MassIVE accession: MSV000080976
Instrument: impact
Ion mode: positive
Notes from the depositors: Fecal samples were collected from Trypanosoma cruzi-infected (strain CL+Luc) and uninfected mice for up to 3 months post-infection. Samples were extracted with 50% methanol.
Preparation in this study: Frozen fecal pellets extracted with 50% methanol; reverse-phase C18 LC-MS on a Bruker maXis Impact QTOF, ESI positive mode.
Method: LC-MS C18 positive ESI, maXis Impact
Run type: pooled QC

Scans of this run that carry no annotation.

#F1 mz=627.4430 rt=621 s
abundant, 30-100%: 389.253; 447.293; 505.334; 563.379; 621.417; 624.091; 624.425; 624.760 | less abundant, 10-30%: 117.095; 175.137; 313.200; 331.211; 380.248; 409.270; 438.290; 467.310; 496.333; 625.095

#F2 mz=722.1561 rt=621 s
abundant, 30-100%: 722.156 | low abundance, 0-10%: 117.095; 175.137; 389.253; 403.251; 409.269; 432.271; 438.291; 447.294; 461.293; 490.314; 505.335; 519.336; 548.355; 563.376; 621.419; 667.423; 679.460

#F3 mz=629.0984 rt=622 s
abundant, 30-100%: 629.099 | low abundance, 0-10%: 117.095; 175.137; 313.202; 331.213; 371.245; 380.251; 389.254; 409.271; 438.292; 438.792; 447.296; 467.312; 496.335; 505.338; 563.378; 621.421; 622.427

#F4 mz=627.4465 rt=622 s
abundant, 30-100%: 117.095; 175.137; 380.250; 389.254; 409.272; 438.293; 447.296; 467.311; 505.338; 563.378; 621.420; 624.091; 624.426; 624.761 | less abundant, 10-30%: 371.244; 438.794; 496.333; 622.422

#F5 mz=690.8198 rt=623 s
abundant, 30-100%: 117.095; 687.468; 687.802; 688.135; 688.471; 688.716 | less abundant, 10-30%: 157.127; 175.138; 389.254; 405.247; 447.295; 463.290; 505.337; 563.378; 621.420; 679.463; 688.971; 689.221

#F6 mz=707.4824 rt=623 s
abundant, 30-100%: 707.483 | low abundance, 0-10%: 117.095; 175.137; 381.240; 389.255; 409.270; 410.262; 438.291; 439.282; 447.296; 468.303; 497.323; 505.336; 526.344; 563.379; 621.421; 679.461; 681.448

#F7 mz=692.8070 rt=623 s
abundant, 30-100%: 692.807 | low abundance, 0-10%: 117.096; 175.137; 389.254; 405.250; 409.270; 417.269; 438.291; 446.292; 447.294; 467.313; 475.310; 504.330; 505.336; 563.378; 621.423; 637.417; 679.464

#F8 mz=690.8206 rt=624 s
abundant, 30-100%: 117.095; 175.137; 389.255; 405.249; 446.289; 447.296; 504.331; 505.337; 563.379; 621.420; 637.416; 679.462; 687.467; 687.801; 688.137; 688.470; 688.720; 688.968

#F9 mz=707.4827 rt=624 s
abundant, 30-100%: 707.483 | low abundance, 0-10%: 117.095; 175.138; 380.248; 389.255; 409.270; 410.260; 438.293; 439.283; 447.295; 467.312; 468.302; 497.325; 505.337; 526.347; 563.380; 621.419; 679.463

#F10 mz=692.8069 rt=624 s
abundant, 30-100%: 692.808 | low abundance, 0-10%: 117.095; 175.137; 389.255; 405.249; 409.270; 417.269; 438.292; 446.291; 447.296; 467.312; 475.311; 504.328; 505.337; 563.380; 621.422; 637.415; 679.464

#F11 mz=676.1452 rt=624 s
abundant, 30-100%: 672.790; 673.124; 673.458 | less abundant, 10-30%: 117.096; 175.137; 389.253; 409.271; 419.264; 424.276; 447.296; 453.296; 477.308; 505.339; 535.345; 563.380; 621.421; 651.430; 673.793

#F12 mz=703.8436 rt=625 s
abundant, 30-100%: 117.096; 175.137; 389.254; 409.270; 410.260; 439.283; 447.295; 468.301; 497.326; 505.338; 563.378; 621.424; 677.797; 678.133; 679.460; 701.470; 701.806; 702.141

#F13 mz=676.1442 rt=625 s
abundant, 30-100%: 117.095; 175.138; 447.295; 505.337; 563.378; 672.791; 673.125; 673.459; 673.793 | less abundant, 10-30%: 389.254; 409.271; 419.267; 424.275; 453.296; 477.306; 535.347; 621.420; 651.434

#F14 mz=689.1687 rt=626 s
abundant, 30-100%: 117.096; 175.137; 389.254; 409.271; 438.291; 446.288; 447.295; 463.289; 467.314; 475.310; 504.330; 505.337; 563.379; 621.420; 679.462; 686.794; 687.129; 687.465

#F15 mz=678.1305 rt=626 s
abundant, 30-100%: 678.132 | low abundance, 0-10%: 117.096; 389.254; 395.253; 409.271; 419.266; 424.277; 438.293; 447.296; 453.297; 467.314; 482.317; 505.336; 563.379; 621.419; 651.430; 675.197; 675.450

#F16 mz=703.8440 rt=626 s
abundant, 30-100%: 117.095; 175.137; 389.252; 439.281; 447.296; 468.301; 497.325; 505.338; 563.379; 621.418; 677.462; 677.797; 678.132; 679.463; 681.440; 701.467; 701.805; 702.138

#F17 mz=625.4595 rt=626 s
abundant, 30-100%: 117.096; 313.201; 380.250; 389.254; 409.271; 409.771; 438.293; 447.296; 467.312; 496.335; 505.339; 563.379; 621.421; 622.427 | less abundant, 10-30%: 175.137; 331.213; 438.793; 564.385

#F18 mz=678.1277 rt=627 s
abundant, 30-100%: 678.128 | less abundant, 10-30%: 447.295 | low abundance, 0-10%: 117.095; 380.248; 389.252; 409.270; 419.262; 424.273; 453.296; 467.310; 477.304; 482.315; 505.334; 511.338; 563.376; 621.420; 651.430; 675.192

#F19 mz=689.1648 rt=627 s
abundant, 30-100%: 117.095; 175.136; 380.247; 389.252; 409.268; 417.266; 438.289; 447.294; 467.311; 475.310; 504.329; 505.334; 563.374; 621.419; 679.458; 686.789; 687.125; 687.462

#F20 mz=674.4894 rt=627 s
abundant, 30-100%: 117.094; 175.136; 389.253; 409.269; 419.261; 424.274; 438.289; 447.293; 453.293; 467.310; 477.303; 482.316; 505.333; 511.336; 563.377; 621.417; 651.427; 672.787

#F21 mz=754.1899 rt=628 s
abundant, 30-100%: 117.095; 157.126; 175.136; 750.500; 750.834; 751.172; 751.506; 751.842 | less abundant, 10-30%: 99.085; 115.079; 233.177; 447.295; 454.285; 483.303; 505.331; 621.417; 679.461; 737.503

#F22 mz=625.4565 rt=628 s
abundant, 30-100%: 117.095; 313.200; 331.211; 380.247; 389.253; 409.268; 438.290; 447.294; 467.310; 496.330; 505.335; 563.376; 621.415 | less abundant, 10-30%: 175.136; 409.766; 438.789; 467.813; 622.420

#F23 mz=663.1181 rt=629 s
abundant, 30-100%: 663.118 | low abundance, 0-10%: 117.095; 389.252; 402.262; 409.268; 431.279; 433.278; 438.289; 447.294; 460.304; 467.312; 489.324; 491.318; 505.335; 549.361; 563.375; 607.400; 621.418

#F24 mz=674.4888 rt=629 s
abundant, 30-100%: 117.094; 175.136; 389.252; 395.254; 409.269; 419.263; 424.273; 438.289; 447.292; 453.293; 477.304; 482.315; 505.336; 535.344; 563.375; 621.417; 651.431; 672.788

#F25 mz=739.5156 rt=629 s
abundant, 30-100%: 736.162; 736.493; 736.831 | less abundant, 10-30%: 99.085; 117.095; 133.089; 157.126; 175.135; 233.176; 447.292; 505.336; 563.377; 621.421; 679.458; 735.823; 736.247; 737.163; 737.498

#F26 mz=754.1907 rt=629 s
abundant, 30-100%: 99.085; 115.079; 117.095; 133.090; 157.125; 175.136; 233.177; 389.253; 447.295; 505.334; 563.377; 621.417; 679.458; 737.502; 750.499; 750.834; 751.168; 751.506

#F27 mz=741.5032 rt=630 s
abundant, 30-100%: 741.502 | low abundance, 0-10%: 99.084; 117.095; 157.126; 175.136; 389.252; 409.265; 432.272; 447.291; 461.290; 490.312; 505.334; 519.336; 548.357; 621.416; 679.461; 725.467; 737.498

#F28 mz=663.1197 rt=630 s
abundant, 30-100%: 663.120 | low abundance, 0-10%: 117.095; 175.137; 375.239; 389.254; 402.262; 431.281; 433.280; 438.290; 447.294; 460.303; 489.326; 491.319; 505.336; 549.361; 563.377; 607.404; 621.420

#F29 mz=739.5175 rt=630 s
abundant, 30-100%: 117.095; 175.137; 736.163; 736.497; 736.830; 737.499 | less abundant, 10-30%: 133.091; 157.126; 233.177; 447.296; 490.314; 505.337; 563.376; 621.418; 679.460; 725.469; 735.825; 737.168

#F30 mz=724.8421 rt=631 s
abundant, 30-100%: 721.487; 721.821; 722.156; 722.488 | less abundant, 10-30%: 117.095; 157.126; 175.137; 389.252; 447.294; 505.335; 563.376; 621.422; 679.461; 722.825 | low abundance, 0-10%: 99.085; 115.080; 409.270; 677.462

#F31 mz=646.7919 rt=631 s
abundant, 30-100%: 643.438; 643.772; 644.106; 644.442 | less abundant, 10-30%: 117.096; 175.136; 389.253; 409.270; 438.291; 447.296; 467.314; 496.333; 505.337; 563.376; 621.420; 644.775 | low abundance, 0-10%: 380.249; 628.765

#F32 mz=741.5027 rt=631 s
abundant, 30-100%: 741.504 | low abundance, 0-10%: 117.095; 175.137; 389.252; 409.270; 432.273; 438.292; 447.294; 461.292; 490.315; 505.337; 519.334; 548.356; 563.379; 621.419; 679.461; 725.471; 737.502

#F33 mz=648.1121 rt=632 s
abundant, 30-100%: 648.111 | less abundant, 10-30%: 447.295; 505.338; 621.420 | low abundance, 0-10%: 117.095; 175.136; 313.202; 351.229; 380.250; 389.254; 409.269; 438.290; 467.313; 467.816; 496.334; 525.355; 563.379; 628.766

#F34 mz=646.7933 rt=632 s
abundant, 30-100%: 447.295; 505.337; 643.439; 643.774; 644.108; 644.442 | less abundant, 10-30%: 117.096; 175.137; 380.249; 389.254; 409.273; 409.774; 438.291; 467.313; 496.335; 563.380; 621.422 | low abundance, 0-10%: 467.814

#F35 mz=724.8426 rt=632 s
abundant, 30-100%: 117.095; 175.137; 447.293; 621.422; 721.486; 721.822; 722.159; 722.492 | less abundant, 10-30%: 99.085; 115.080; 157.126; 389.254; 468.303; 497.325; 505.337; 526.345; 563.380; 679.460

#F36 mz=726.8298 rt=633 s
abundant, 30-100%: 726.830 | low abundance, 0-10%: 117.095; 175.137; 389.253; 409.272; 410.262; 438.289; 439.284; 447.294; 467.311; 468.302; 497.326; 505.336; 526.345; 563.379; 621.422; 679.462; 725.243

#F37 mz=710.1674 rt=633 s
abundant, 30-100%: 706.815; 707.148; 707.481; 707.816 | less abundant, 10-30%: 117.096; 175.136; 389.255; 447.296; 505.335; 621.422; 679.462; 708.146 | low abundance, 0-10%: 157.127; 233.177; 417.267; 563.377; 692.136; 695.458

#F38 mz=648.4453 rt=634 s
abundant, 30-100%: 648.446 | less abundant, 10-30%: 447.295 | low abundance, 0-10%: 117.095; 175.137; 380.249; 389.254; 409.270; 409.772; 438.291; 467.312; 467.815; 496.334; 505.337; 525.353; 563.379; 564.381; 621.420; 622.425

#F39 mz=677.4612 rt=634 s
abundant, 30-100%: 677.461 | low abundance, 0-10%: 117.095; 175.137; 389.254; 395.255; 409.270; 419.263; 424.274; 438.291; 447.294; 453.298; 477.308; 482.316; 505.334; 563.378; 593.389; 621.420; 651.428

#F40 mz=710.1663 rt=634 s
abundant, 30-100%: 706.812; 707.146; 707.482; 707.816 | less abundant, 10-30%: 117.095; 157.126; 175.137; 389.255; 405.248; 446.289; 447.295; 505.335; 563.377; 579.371; 621.422; 679.464; 695.457; 708.151

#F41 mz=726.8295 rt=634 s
abundant, 30-100%: 726.829 | low abundance, 0-10%: 117.095; 175.137; 389.253; 409.269; 410.260; 438.290; 439.281; 447.295; 467.311; 468.303; 497.323; 505.337; 526.345; 555.365; 563.376; 621.420; 679.462

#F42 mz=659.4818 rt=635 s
abundant, 30-100%: 117.095; 175.137; 375.239; 389.253; 402.262; 409.269; 431.282; 433.279; 438.290; 447.295; 460.303; 489.325; 491.322; 505.337; 563.377; 607.405; 621.420; 656.686

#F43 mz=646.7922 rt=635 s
abundant, 30-100%: 117.095; 175.136; 380.248; 389.254; 409.270; 438.290; 447.295; 467.311; 496.332; 505.336; 525.351; 563.377; 621.418; 643.438; 643.772; 644.108 | less abundant, 10-30%: 313.202; 438.791

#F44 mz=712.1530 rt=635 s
abundant, 30-100%: 712.152 | low abundance, 0-10%: 117.095; 175.137; 389.252; 409.270; 417.267; 438.288; 446.289; 447.292; 463.287; 467.312; 475.308; 504.329; 505.334; 563.378; 621.420; 679.459; 695.455

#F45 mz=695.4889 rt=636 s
abundant, 30-100%: 692.135; 692.470; 692.806 | less abundant, 10-30%: 117.094; 175.137; 447.294; 693.137; 693.473 | low abundance, 0-10%: 419.263; 424.275; 453.296; 505.337; 563.378; 593.387; 621.417; 651.431; 677.461; 679.458

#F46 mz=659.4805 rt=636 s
abundant, 30-100%: 117.095; 375.237; 389.254; 409.269; 431.282; 433.280; 438.291; 447.294; 460.304; 489.324; 491.320; 505.335; 563.377; 607.402; 621.420; 656.435; 656.683; 656.937

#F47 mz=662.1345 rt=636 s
abundant, 30-100%: 117.095; 175.137; 389.254; 402.261; 409.269; 431.281; 433.277; 438.291; 447.294; 460.303; 467.311; 489.320; 491.320; 505.336; 549.361; 563.377; 607.404; 621.419

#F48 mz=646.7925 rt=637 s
abundant, 30-100%: 117.095; 175.137; 380.250; 389.254; 409.272; 438.290; 438.793; 447.295; 467.312; 496.333; 505.337; 563.378; 621.420 | less abundant, 10-30%: 331.213; 448.299; 525.353; 564.382; 622.424

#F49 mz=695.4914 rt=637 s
abundant, 30-100%: 692.139; 692.471; 692.804; 693.140 | less abundant, 10-30%: 117.096; 175.136; 361.223; 389.255; 419.264; 424.276; 447.295; 453.297; 477.303; 482.318; 505.337; 563.379; 621.422; 679.459

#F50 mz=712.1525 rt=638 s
abundant, 30-100%: 712.154 | low abundance, 0-10%: 117.095; 175.136; 389.252; 405.248; 409.269; 417.267; 438.292; 446.288; 447.296; 475.310; 504.330; 505.336; 533.349; 563.376; 621.420; 679.461; 695.457

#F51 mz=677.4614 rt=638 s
abundant, 30-100%: 677.462 | less abundant, 10-30%: 117.095; 447.294; 621.422 | low abundance, 0-10%: 175.137; 233.179; 380.250; 389.254; 402.260; 431.285; 433.279; 438.291; 467.312; 482.317; 489.325; 505.337; 563.377; 665.446

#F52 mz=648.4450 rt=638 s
abundant, 30-100%: 648.445 | less abundant, 10-30%: 447.295 | low abundance, 0-10%: 117.095; 175.137; 313.202; 380.249; 389.253; 409.270; 438.291; 438.794; 467.311; 496.332; 505.337; 525.354; 563.378; 621.420; 622.424; 645.680

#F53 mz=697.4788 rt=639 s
abundant, 30-100%: 697.478 | low abundance, 0-10%: 117.095; 175.137; 389.253; 409.270; 419.264; 424.274; 438.292; 447.295; 453.295; 467.313; 482.318; 505.336; 511.339; 563.378; 621.420; 651.431; 679.460

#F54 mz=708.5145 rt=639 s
abundant, 30-100%: 117.095; 175.137; 389.252; 417.267; 446.288; 447.295; 463.289; 467.313; 475.308; 504.329; 505.337; 563.376; 621.420; 679.461; 695.457; 706.141; 706.476; 706.809

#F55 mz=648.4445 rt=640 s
abundant, 30-100%: 648.445 | less abundant, 10-30%: 447.295 | low abundance, 0-10%: 117.095; 175.137; 313.202; 351.228; 380.249; 389.254; 409.270; 438.290; 438.793; 467.312; 496.334; 505.336; 525.353; 563.378; 621.420; 645.681

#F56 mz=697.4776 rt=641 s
abundant, 30-100%: 697.478 | low abundance, 0-10%: 117.096; 389.253; 395.254; 409.269; 419.264; 424.276; 438.289; 447.294; 453.296; 477.305; 482.317; 505.339; 511.337; 563.378; 621.420; 651.429; 679.462

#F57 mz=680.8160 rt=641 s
abundant, 30-100%: 677.460; 677.796; 678.130; 678.459 | less abundant, 10-30%: 117.095; 175.137; 389.253; 433.280; 447.295; 491.320; 505.337; 563.379; 621.423; 665.446; 677.710; 677.962; 678.698; 678.950

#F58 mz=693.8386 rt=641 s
abundant, 30-100%: 117.095; 175.137; 389.253; 395.254; 409.269; 419.265; 424.275; 438.292; 447.295; 453.296; 477.306; 482.317; 505.337; 563.379; 621.420; 651.432; 679.463; 692.138

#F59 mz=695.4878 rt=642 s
abundant, 30-100%: 117.095; 175.136; 389.252; 419.263; 438.288; 447.293; 453.295; 467.310; 477.303; 482.316; 505.336; 535.345; 563.376; 593.387; 621.418; 651.428; 679.459; 692.468

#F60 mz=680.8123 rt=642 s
abundant, 30-100%: 117.095; 389.251; 433.278; 447.294; 505.335; 665.447; 677.458; 677.709; 677.795; 678.127; 678.454; 678.697 | less abundant, 10-30%: 431.282; 489.321; 563.374; 621.419; 677.958; 678.948

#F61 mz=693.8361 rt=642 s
abundant, 30-100%: 117.095; 175.137; 389.251; 409.269; 419.262; 424.275; 438.290; 447.292; 453.294; 467.308; 482.316; 505.336; 511.336; 563.377; 593.388; 621.419; 651.428; 679.458

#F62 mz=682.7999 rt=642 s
abundant, 30-100%: 682.800 | low abundance, 0-10%: 117.094; 373.240; 375.237; 389.253; 409.270; 431.284; 433.278; 438.290; 447.294; 460.304; 489.322; 505.334; 563.376; 607.403; 621.417; 665.442; 679.458

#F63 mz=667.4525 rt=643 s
abundant, 30-100%: 667.455 | less abundant, 10-30%: 447.294; 621.417; 648.108; 648.445 | low abundance, 0-10%: 117.095; 380.247; 389.252; 409.270; 438.289; 467.312; 496.330; 505.334; 525.351; 563.376; 648.776; 663.786; 664.123

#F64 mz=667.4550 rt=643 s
abundant, 30-100%: 667.454 | less abundant, 10-30%: 389.253; 438.289; 447.293; 467.310; 505.335; 563.376; 621.418; 648.444 | low abundance, 0-10%: 117.095; 175.136; 371.240; 380.247; 409.269; 496.331; 525.351; 648.108; 648.776

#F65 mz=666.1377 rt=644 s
abundant, 30-100%: 662.784; 663.119; 663.452 | less abundant, 10-30%: 117.095; 389.252; 409.269; 438.290; 447.295; 467.310; 496.333; 505.334; 563.378; 621.418; 648.108; 663.787; 664.121 | low abundance, 0-10%: 175.137; 380.247

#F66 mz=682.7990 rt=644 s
abundant, 30-100%: 682.800 | low abundance, 0-10%: 375.237; 389.252; 402.259; 409.269; 431.281; 433.278; 438.290; 447.292; 460.302; 467.310; 489.322; 491.319; 505.335; 563.376; 621.417; 665.444; 679.458

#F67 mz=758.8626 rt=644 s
abundant, 30-100%: 117.095; 157.126; 175.137; 233.178; 389.252; 447.294; 461.291; 490.314; 505.337; 563.376; 621.419; 667.424; 679.459; 737.504; 755.510; 755.841; 756.178; 756.504

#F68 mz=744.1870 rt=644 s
abundant, 30-100%: 117.095; 740.834; 741.168; 741.502; 741.835 | less abundant, 10-30%: 99.085; 157.126; 175.137; 186.127; 438.290; 447.294; 468.300; 505.335; 563.377; 621.418; 679.463; 737.501; 742.166

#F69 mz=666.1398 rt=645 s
abundant, 30-100%: 389.254; 447.295; 505.335; 621.419; 662.785; 663.121; 663.455 | less abundant, 10-30%: 117.095; 175.137; 380.250; 409.270; 438.291; 467.311; 496.331; 496.832; 525.354; 563.378; 663.791

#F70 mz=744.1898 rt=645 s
abundant, 30-100%: 117.095; 175.137; 740.833; 741.172; 741.502; 741.839 | less abundant, 10-30%: 115.079; 157.126; 233.179; 389.255; 438.292; 447.296; 505.339; 563.377; 621.418; 679.455; 737.501; 740.492

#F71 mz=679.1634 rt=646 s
abundant, 30-100%: 117.096; 380.249; 389.253; 402.263; 409.270; 431.283; 433.279; 438.291; 447.295; 460.303; 467.311; 489.324; 505.336; 563.376; 607.406; 621.419; 665.447; 677.458

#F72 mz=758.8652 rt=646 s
abundant, 30-100%: 99.084; 117.096; 157.126; 175.136; 233.179; 389.255; 447.294; 461.293; 490.315; 505.334; 548.355; 563.380; 621.417; 679.462; 737.503; 755.173; 755.509; 755.843

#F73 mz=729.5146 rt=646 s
abundant, 30-100%: 726.159; 726.493; 726.828; 727.163 | less abundant, 10-30%: 117.095; 157.127; 175.137; 447.294; 505.337; 563.376; 621.419; 679.458; 727.491 | low abundance, 0-10%: 99.085; 388.244; 389.254; 446.286; 475.306

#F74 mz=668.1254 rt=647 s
abundant, 30-100%: 668.126 | less abundant, 10-30%: 389.253; 409.269; 438.290; 447.295; 467.311; 505.336; 563.376; 621.419 | low abundance, 0-10%: 117.095; 175.136; 331.213; 380.249; 409.771; 438.791; 467.813; 496.332; 525.352
